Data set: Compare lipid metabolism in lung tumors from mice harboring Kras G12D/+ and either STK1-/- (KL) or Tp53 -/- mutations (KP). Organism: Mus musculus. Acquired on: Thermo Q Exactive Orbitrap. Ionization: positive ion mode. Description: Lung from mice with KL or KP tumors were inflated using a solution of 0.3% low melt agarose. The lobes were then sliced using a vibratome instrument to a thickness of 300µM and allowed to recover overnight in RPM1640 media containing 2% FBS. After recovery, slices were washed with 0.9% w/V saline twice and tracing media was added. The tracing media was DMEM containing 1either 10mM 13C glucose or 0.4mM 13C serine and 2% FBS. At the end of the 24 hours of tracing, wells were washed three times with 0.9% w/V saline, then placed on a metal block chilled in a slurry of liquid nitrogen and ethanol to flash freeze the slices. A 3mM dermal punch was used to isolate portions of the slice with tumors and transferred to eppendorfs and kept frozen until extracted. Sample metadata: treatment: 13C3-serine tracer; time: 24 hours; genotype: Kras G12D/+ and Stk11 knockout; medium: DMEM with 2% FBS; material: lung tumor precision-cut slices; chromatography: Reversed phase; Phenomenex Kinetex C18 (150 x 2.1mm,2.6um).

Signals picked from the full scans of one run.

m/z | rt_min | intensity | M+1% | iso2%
544.530 | 13.49 | 2.6e6 | 38 | -
786.683 | 13.49 | 1.7e6 | - | -
940.832 | 13.49 | 6.9e5 | - | -
591.570 | 13.49 | 6.2e5 | - | -
788.688 | 13.50 | 1.6e6 | - | -
939.795 | 13.50 | 8.7e5 | - | -
909.811 | 13.51 | 1.7e6 | - | -
826.659 | 13.51 | 1.6e6 | - | -
905.798 | 13.51 | 1.2e6 | 78 | -
646.548 | 13.51 | 9.3e5 | - | -
737.578 | 13.51 | 7.4e5 | - | -
943.809 | 13.51 | 6.8e5 | - | -
800.653 | 13.52 | 3.8e6 | 62 | -
972.800 | 13.52 | 2.6e6 | - | -
956.739 | 13.52 | 2.1e6 | - | -
723.685 | 13.52 | 2.0e6 | - | -
929.791 | 13.52 | 1.3e6 | - | -
794.605 | 13.52 | 9.4e5 | - | -
872.637 | 13.52 | 7.6e5 | - | -
758.605 | 13.52 | 7.4e5 | - | -
1778.519 | 13.52 | 6.4e5 | - | -
921.712 | 13.53 | 2.1e6 | - | -
830.709 | 13.53 | 2.1e6 | - | -
996.733 | 13.53 | 1.3e6 | 54 | -
578.587 | 13.53 | 1.0e6 | - | -
744.590 | 13.53 | 7.4e5 | - | -
674.571 | 13.53 | 7.2e5 | - | -
859.797 | 13.53 | 6.5e5 | - | -
676.551 | 13.53 | 6.2e5 | - | -
883.757 | 13.54 | 8.8e5 | - | -
953.806 | 13.54 | 6.5e5 | - | -
722.681 | 13.54 | 3.7e6 | - | -
568.530 | 13.54 | 1.7e6 | 41 | -
1050.773 | 13.54 | 1.5e6 | 65 | -
908.808 | 13.54 | 1.4e6 | - | -
650.644 | 13.54 | 9.9e5 | 45 | -
632.634 | 13.54 | 8.8e5 | - | -
905.738 | 13.55 | 6.9e6 | 40 | -
644.551 | 13.55 | 3.2e6 | - | -
917.701 | 13.55 | 2.9e6 | 66 | -
